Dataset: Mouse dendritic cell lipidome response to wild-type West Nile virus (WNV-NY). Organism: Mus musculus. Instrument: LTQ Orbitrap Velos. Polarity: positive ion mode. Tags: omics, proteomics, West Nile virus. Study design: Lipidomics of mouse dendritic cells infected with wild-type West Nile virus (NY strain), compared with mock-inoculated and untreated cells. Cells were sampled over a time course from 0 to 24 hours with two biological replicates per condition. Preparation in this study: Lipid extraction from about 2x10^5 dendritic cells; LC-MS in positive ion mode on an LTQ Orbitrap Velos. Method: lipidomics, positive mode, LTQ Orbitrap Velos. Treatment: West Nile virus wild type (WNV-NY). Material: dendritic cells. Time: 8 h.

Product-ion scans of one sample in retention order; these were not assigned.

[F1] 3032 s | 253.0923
large (>10%): 235.1428, 193.0343, 210.9301, 195.0385, 176.9943, 175.0082, 217.2157, 151.0221, 221.1355, 169.0555, 209.2601 | small (<10%): 225.1958, 123.1355, 191.0933, 207.1799, 125.1660, 195.9518, 167.0623

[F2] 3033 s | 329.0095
large (>10%): 252.9951, 250.9761, 268.2505, 175.0417, 311.2362 | small (<10%): 176.9456, 295.3556, 269.1986

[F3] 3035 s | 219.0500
large (>10%): 219.0497, 141.0019 | small (<10%): 105.0459, 95.0502

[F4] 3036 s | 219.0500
large (>10%): 140.9981, 201.1862, 163.1420 | small (<10%): 191.1644, 159.0387, 178.1406, 141.9598, 177.1216, 123.1177, 137.0585

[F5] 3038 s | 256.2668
large (>10%): 238.1574, 239.2032, 224.2159, 214.0793, 137.1453, 228.1941, 199.0603, 167.1216, 212.1706, 211.1574, 197.0584, 142.0949, 150.1588, 201.1489 | small (<10%): 185.2315, 196.1023, 161.1203, 139.1022

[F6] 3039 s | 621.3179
large (>10%): 621.3174, 509.1911, 433.1591, 279.1177, 271.2089, 453.1281, 335.1809, 223.0545, 215.1456 | small (<10%): 565.2552, 213.1664, 377.0961, 159.0824, 243.1773, 193.0435, 147.1186, 241.1979, 397.0659

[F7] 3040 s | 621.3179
large (>10%): 565.2582, 509.2224, 335.1801, 271.1869, 433.1607 | small (<10%): 241.1742, 279.0907, 565.9770, 453.1451, 215.1216

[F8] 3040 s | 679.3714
large (>10%): 662.4393, 661.6119, 660.9087, 395.1259, 184.1068, 517.4796, 574.2491, 595.0284, 536.3289, 211.1767, 483.4535, 591.6816, 619.7907, 671.0368, 603.2933, 324.3079, 615.6112, 423.0090

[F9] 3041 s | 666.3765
large (>10%): 621.3166, 509.1904, 565.2540, 335.1804 | small (<10%): 279.1172, 271.2085, 453.1271, 433.1586, 223.0547, 215.1452

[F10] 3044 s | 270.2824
large (>10%): 158.1519, 252.1622, 253.1106 | small (<10%): 228.2001, 191.2044, 211.2186, 185.1769, 234.2856, 69.0649, 195.1908, 210.2047, 238.1809

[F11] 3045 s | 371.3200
large (>10%): 195.0382, 329.0108, 116.9693 | small (<10%): 311.0002, 268.9527, 355.0737, 353.0475, 285.0129

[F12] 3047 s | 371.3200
large (>10%): 355.0645, 259.1511, 328.9574, 129.0461, 146.9640, 241.1283, 353.1526, 194.9740 | small (<10%): 111.0218, 330.0270, 311.0652, 295.0056, 268.7853

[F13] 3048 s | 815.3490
large (>10%): 195.0381, 184.0751, 116.9691 | small (<10%): 612.9275, 513.0156, 578.8876, 705.1960, 791.3804, 144.0274, 418.1160, 91.8891, 307.0805, 251.0717

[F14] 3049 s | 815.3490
large (>10%): 194.9838, 797.6176, 798.5718, 770.9725, 559.5439, 730.3390, 806.6305, 184.1746, 573.5676, 703.0020, 805.7010, 794.7850 | small (<10%): 656.4662, 796.5654, 339.3783, 755.2798, 679.5186, 791.0282

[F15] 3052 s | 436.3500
large (>10%): 391.2651, 418.4763, 323.0142, 419.3202, 324.9852 | small (<10%): 324.0662, 390.3862, 428.3693, 375.3965, 296.1666, 210.9708, 405.6935, 251.0906, 378.2652, 392.1417, 379.1822

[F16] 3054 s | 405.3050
large (>10%): 149.0249 | small (<10%): 256.2223, 211.9835, 238.1390, 272.9967, 249.9467

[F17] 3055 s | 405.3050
large (>10%): 247.1033, 149.0844, 289.1820, 261.1447, 275.0992, 99.1009, 141.1458, 387.3367, 113.1333, 307.2359, 265.1307, 293.1983 | small (<10%): 279.2044, 153.0588, 303.2961, 396.2210, 195.2046, 359.4117

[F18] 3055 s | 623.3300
large (>10%): 623.3233, 434.1613 | small (<10%): 435.1639, 433.1585, 147.1185, 245.0001, 378.0975, 379.1020, 148.1218, 377.0958, 296.1160, 189.1656, 190.1687, 566.2538, 321.0323, 295.1125, 322.0333, 511.1929

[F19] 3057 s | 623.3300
large (>10%): 567.2668, 417.1211, 511.2117, 566.2561, 510.2382, 434.1288, 433.1747 | small (<10%): 336.2253, 335.1695, 435.1662, 337.1085, 361.1509, 272.1454, 273.2109, 271.2528, 565.3764, 509.2139, 279.0771

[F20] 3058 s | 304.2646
large (>10%): 287.1644, 286.3578, 269.2432, 138.0167, 249.0763, 219.0114, 246.0797, 167.1648, 203.1815, 131.0739, 208.1716, 259.1270, 261.0561, 223.0406, 178.0727, 99.0988 | small (<10%): 277.2135, 257.2562

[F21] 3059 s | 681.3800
large (>10%): 622.3865, 663.4850, 397.3193, 650.7127, 628.4752, 586.2784, 659.2635, 673.1298, 621.5414, 459.2698, 551.6042, 664.4666, 623.6104, 617.9567, 646.4727, 265.2591, 569.6195 | small (<10%): 578.3328

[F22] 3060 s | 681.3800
large (>10%): 622.2501, 628.3616, 663.6722, 664.5184, 646.4012, 616.3225, 662.9435, 673.1306, 661.1283, 607.0569 | small (<10%): 437.3601, 553.3179, 566.2916, 397.3024, 636.5928, 481.2725, 639.4719, 255.0780

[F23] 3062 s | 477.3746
large (>10%): 459.3573, 460.3456, 435.4472 | small (<10%): 432.3527, 469.4986, 225.0783, 419.3566, 431.3958, 433.2072, 213.0094, 310.3016, 427.4321, 448.8436, 447.6933, 272.1028, 443.3292, 273.2949, 441.8019

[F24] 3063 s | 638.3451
large (>10%): 582.2521, 526.1876, 581.2534 | small (<10%): 525.1841, 393.0877, 261.1064, 422.8595, 496.7095, 166.1513, 418.3006, 462.0014, 247.1320

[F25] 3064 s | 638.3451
large (>10%): 582.3184, 621.2983, 581.2574 | small (<10%): 583.3192, 526.3354, 629.4685

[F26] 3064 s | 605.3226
large (>10%): 279.1174, 271.2087, 605.3216, 335.1806, 215.1453, 223.0545, 297.1283, 243.1766, 213.1664, 159.0822 | small (<10%): 193.0434, 343.0899, 493.1967, 241.0650, 361.1011, 121.1027, 549.2577, 197.1340

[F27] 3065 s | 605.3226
large (>10%): 335.1461, 549.2783, 279.0629, 271.1563, 493.2006, 297.1051, 215.0403, 241.0261 | small (<10%): 223.0589, 243.1239, 587.2363, 399.0961, 437.1794, 353.1943, 343.1120, 548.5823, 159.0555, 213.1516

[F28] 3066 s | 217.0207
large (>10%): 199.1309, 155.1379, 173.1949, 157.1586, 176.0806, 147.1897, 175.0638 | small (<10%): 185.1938, 137.1472, 158.0245, 184.0975, 119.1469, 129.0107, 167.2096, 109.0990, 182.2282, 105.1406, 148.1454

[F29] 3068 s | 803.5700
large (>10%): 219.1729, 220.0941, 786.5940, 785.8402, 718.2246, 740.9673, 532.7406, 221.0817, 760.1200, 506.3964, 546.4374 | small (<10%): 203.1258, 753.8167, 719.3905, 750.6144, 562.4286, 215.2534, 283.2243

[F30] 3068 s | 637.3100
large (>10%): 581.2491, 525.1853, 393.0905, 637.3107 | small (<10%): 337.0269, 469.1219

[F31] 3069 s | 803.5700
large (>10%): 220.2201, 785.7450, 219.1645, 786.6742, 221.2803, 730.4369, 772.4622, 448.3381, 699.7917, 745.6707, 202.9692, 769.7532, 469.3632, 777.9398, 760.9572, 768.3940, 731.3501, 767.2410

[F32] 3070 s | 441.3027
large (>10%): 315.2602, 423.3890, 381.3584, 424.3655, 399.4703, 301.1577, 329.3463, 398.3090 | small (<10%): 383.4036, 337.2535, 279.2184, 203.2559, 285.2692, 311.3551, 205.2316, 309.3573, 382.2161, 341.2354

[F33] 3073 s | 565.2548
large (>10%): 509.1903, 565.2532, 279.1174, 271.2083, 223.0544, 453.1274, 215.1449, 335.1801, 282.2822, 310.3135, 377.0963, 327.3405, 159.0826, 299.3096, 281.2969, 120.9835, 309.3310, 179.0497

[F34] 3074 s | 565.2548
large (>10%): 509.2116, 335.1696, 271.1789 | small (<10%): 453.2128, 279.1323, 241.2921, 547.5981, 548.4811, 281.3158, 215.1193

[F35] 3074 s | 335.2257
large (>10%): 243.1772, 149.0241, 223.0542, 295.1475, 279.1154, 300.8337, 244.7764, 269.0035, 294.1728, 322.0322, 109.1022, 278.1869, 99.8791, 219.7801, 95.0852

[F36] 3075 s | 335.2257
large (>10%): 317.3001, 279.0392, 271.2345, 223.0952, 243.1562, 195.1383, 233.1175, 149.0806, 205.1489, 289.2294, 318.3246, 275.2922, 293.1527, 265.2254 | small (<10%): 85.1195, 215.1115, 249.1931, 191.1861

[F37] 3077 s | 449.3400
large (>10%): 120.9833, 121.9596, 301.0253, 222.0103, 158.1510, 122.8460

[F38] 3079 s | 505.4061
large (>10%): 487.4118, 488.3076, 497.0961, 417.0136, 462.2682, 496.0489, 469.5166, 283.2087, 221.0478, 493.6850, 447.3975, 282.0781, 445.3452, 446.2284, 431.3384 | small (<10%): 415.7071, 333.6939, 463.4001

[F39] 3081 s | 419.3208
large (>10%): 127.0947, 293.1820, 275.0997, 279.1775, 289.1984, 261.1534, 141.1674, 149.0580 | small (<10%): 401.3671, 307.2840, 167.0659

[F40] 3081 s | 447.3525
large (>10%): 149.0248 | small (<10%): 361.0335, 226.8605, 192.0572, 317.1620

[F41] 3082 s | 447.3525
large (>10%): 289.2063, 141.0773, 307.1801, 85.0682, 429.4111, 148.9906, 431.1632, 430.4643 | small (<10%): 287.8358

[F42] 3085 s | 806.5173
large (>10%): 806.5153, 370.1777, 152.0082, 219.1767, 588.3470, 241.1590, 184.0752

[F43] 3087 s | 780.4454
large (>10%): 762.5380, 509.5484, 721.4662, 763.3262, 722.4646, 761.5067, 752.3322, 695.2748, 535.6963, 562.3777, 581.2321, 184.0832, 417.6996, 489.5023, 759.0111 | small (<10%): 621.5488, 353.2116, 493.3971

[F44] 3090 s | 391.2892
large (>10%): 279.1122, 148.9550, 113.1064, 167.0174, 373.2417, 71.0517, 261.0347, 233.0294 | small (<10%): 391.2858, 275.1627, 289.1611, 247.1570, 195.1546

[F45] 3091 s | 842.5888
large (>10%): 585.5748, 824.7894, 833.1866, 783.5455, 807.4438, 757.6191, 784.6721, 571.5815, 819.9408, 227.2243, 834.3231, 559.5696, 831.6946, 600.7266, 659.6329, 823.8776, 551.6176, 767.7535

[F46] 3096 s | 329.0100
large (>10%): 98.9853, 174.9939, 176.9909 | small (<10%): 268.2662, 195.0380, 252.9993

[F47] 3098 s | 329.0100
large (>10%): 252.9834, 250.9950, 268.2651 | small (<10%): 174.9642, 311.1023, 177.0336, 252.2129

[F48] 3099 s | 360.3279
large (>10%): 342.3482, 343.2832, 305.0641, 262.2166, 307.1245, 315.3325, 313.1851, 297.3313, 283.1888, 300.0911, 314.1114, 324.2421, 301.0175, 191.2197, 148.1763, 248.1743, 276.1440, 328.3281

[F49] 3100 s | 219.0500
large (>10%): 219.0497, 141.0019 | small (<10%): 105.0459, 95.0502

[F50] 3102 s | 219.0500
large (>10%): 141.0709, 163.2087, 201.2219, 191.2197 | small (<10%): 159.1199, 203.1824, 161.1255, 109.0898

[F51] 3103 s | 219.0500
large (>10%): 141.1061, 201.1327, 201.9629 | small (<10%): 135.1765, 159.0186, 105.1226, 133.1764, 149.1743, 178.0193, 204.1972, 129.1414, 121.1610, 81.0363

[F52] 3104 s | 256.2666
large (>10%): 238.2159, 228.2404, 200.1297, 239.0416, 116.0957, 137.0241, 130.1578, 221.0095 | small (<10%): 212.1559, 88.1194, 169.1700, 227.2267, 174.0419, 210.1434, 194.0789, 168.0030, 224.2647, 209.1094

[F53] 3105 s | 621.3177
large (>10%): 621.3168, 509.1905, 433.1587, 271.2086, 279.1173, 453.1274, 335.1805, 223.0543, 215.1453 | small (<10%): 565.2544, 213.1660, 377.0958, 159.0821, 243.1766, 147.1184, 193.0434, 397.0653, 241.1977

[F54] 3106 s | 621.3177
large (>10%): 565.2297, 509.2092, 335.1499, 271.1812, 433.1513 | small (<10%): 241.1713, 279.1000, 453.1687, 215.1057, 565.9467

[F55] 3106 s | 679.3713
large (>10%): 662.5192, 661.3607, 509.5549, 635.4348, 591.5409, 383.7217, 619.3795, 263.0418, 549.3257, 650.7719, 403.2450, 663.7337, 373.2639, 548.2550, 547.0361, 521.8802, 306.1086 | small (<10%): 177.0597

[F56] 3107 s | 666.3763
large (>10%): 621.3169, 509.1905, 565.2543, 335.1805 | small (<10%): 279.1175, 453.1282, 271.2088, 433.1589, 223.0545

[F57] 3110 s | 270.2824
large (>10%): 158.1475, 252.2649, 253.1375 | small (<10%): 211.2153, 228.2103, 155.1251, 158.8728, 185.1695

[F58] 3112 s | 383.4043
large (>10%): 365.2887, 323.2719, 366.2738, 338.3479, 327.1446, 272.3023, 324.3116, 261.2259, 311.3737, 257.2137, 347.2600, 301.2701 | small (<10%): 355.2997, 269.1985, 267.3260, 333.2577, 209.0981, 271.2134

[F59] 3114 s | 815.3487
large (>10%): 195.0381, 116.9692, 184.0752 | small (<10%): 219.1778, 677.7106, 349.4049, 91.1168, 459.9142, 500.8185, 213.9564, 435.8158, 307.1628, 392.9401, 100.0647, 211.1233, 120.9548, 227.1857, 153.1736

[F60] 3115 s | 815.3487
large (>10%): 194.9996, 798.0446, 183.9807, 796.9430, 657.2944, 219.2172 | small (<10%): 771.1190, 757.6489, 755.7344, 798.8374, 559.4949, 309.3045, 630.7477, 730.1573, 699.4924, 635.0078, 573.7258, 738.8873

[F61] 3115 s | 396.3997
large (>10%): 223.0542, 241.0648, 159.0821 | small (<10%): 175.0167, 147.0218, 205.0435, 239.0493, 143.0867, 195.0593

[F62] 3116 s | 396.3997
large (>10%): 223.0615, 378.3341, 379.4072, 336.2663, 241.0662, 207.1796, 354.3472, 368.2943 | small (<10%): 351.3134, 380.0541, 324.3754, 321.2191, 337.2582, 298.2428, 335.1258, 342.3263, 194.1478, 267.1316

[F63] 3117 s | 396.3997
large (>10%): 223.0845, 378.2639, 379.3318, 351.2056, 354.2574, 241.0833, 387.4348, 310.8579, 368.3674 | small (<10%): 336.3769, 109.0574, 350.3143, 280.2056, 239.0472, 223.9262, 320.2046, 354.9940, 314.8763

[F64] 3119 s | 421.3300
large (>10%): 403.3369, 295.2246, 277.2009, 276.0796, 127.1428, 128.0868, 309.2399, 404.4016, 294.2281, 291.1518, 319.3077 | small (<10%): 275.0889, 293.2130, 375.4272, 290.2574, 113.0860, 183.0833, 155.0652

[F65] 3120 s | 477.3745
large (>10%): 459.4615, 460.4098, 441.4895, 225.1294 | small (<10%): 431.6644, 271.3130, 255.2254, 219.2371, 439.4430, 389.1121, 243.1030, 433.3931, 321.3346, 347.3499, 417.3242, 373.4514, 468.9620, 241.1295

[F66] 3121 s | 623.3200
large (>10%): 623.3240, 434.1620, 433.1586 | small (<10%): 435.1648, 147.1185, 378.0988, 377.0960, 245.0002, 148.1217, 295.1124, 189.1657, 296.1151, 321.0333, 190.1690, 567.2618, 239.0496, 566.2596, 379.1019

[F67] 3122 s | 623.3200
large (>10%): 567.3188, 434.1820, 511.2413, 566.3500, 417.1812, 433.1884, 510.2529, 435.1756, 336.1855, 272.1689 | small (<10%): 271.1867, 337.1926, 565.4055, 273.1657, 509.2255, 241.2114, 335.2550, 242.1893

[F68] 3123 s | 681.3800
large (>10%): 622.4854, 663.8424, 511.5739, 646.3261 | small (<10%): 618.6329, 621.7024, 397.3236, 623.4280, 645.0714, 627.3030, 628.4086, 664.9727, 577.4509, 597.5095, 439.1681, 616.2271, 566.3209, 617.7037

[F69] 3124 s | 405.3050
large (>10%): 387.2974, 148.9723, 289.2120, 247.1795, 141.1294, 275.1635, 113.1534, 355.1408, 261.1985, 99.0779, 307.2232, 388.2932, 369.4444, 85.1218, 293.2298, 265.1287 | small (<10%): 203.1744, 347.3106

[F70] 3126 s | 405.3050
large (>10%): 247.1607, 148.9866, 387.3652, 275.2196, 289.1634, 261.1883, 141.0958, 265.1677, 99.0931, 307.2585, 293.2377 | small (<10%): 279.2673, 177.2050, 369.4034, 153.0829, 195.1227, 345.4077, 126.8411

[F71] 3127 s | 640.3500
large (>10%): 623.3850, 622.4504, 584.3890, 577.5356, 605.2695 | small (<10%): 583.5970, 608.8007, 434.1800, 433.2545, 594.8651, 628.9348, 283.3029, 387.1789, 385.2555, 371.4258, 632.1945, 582.5333, 555.2968

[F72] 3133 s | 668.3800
large (>10%): 623.3233, 511.1960, 510.1945, 622.3197, 567.2596 | small (<10%): 336.1838, 280.1206, 272.2120, 454.1316, 566.2601, 455.1326, 337.1848, 335.1796

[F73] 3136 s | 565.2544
large (>10%): 509.1898, 565.2532, 279.1171, 223.0541, 271.2085, 453.1279, 215.1452, 335.1805, 377.0953, 159.0822, 243.1768 | small (<10%): 213.1662, 397.0659, 297.1285, 241.0642, 193.0432, 282.2823, 310.3125

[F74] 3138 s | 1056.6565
large (>10%): 1038.2789, 1018.8853, 699.5964, 1039.0703, 996.3002, 744.5081, 977.3722, 886.3531, 539.6303, 962.4141, 885.0507, 730.5435, 1013.4146, 1045.3105, 971.5947, 618.6892, 416.8745, 947.5474
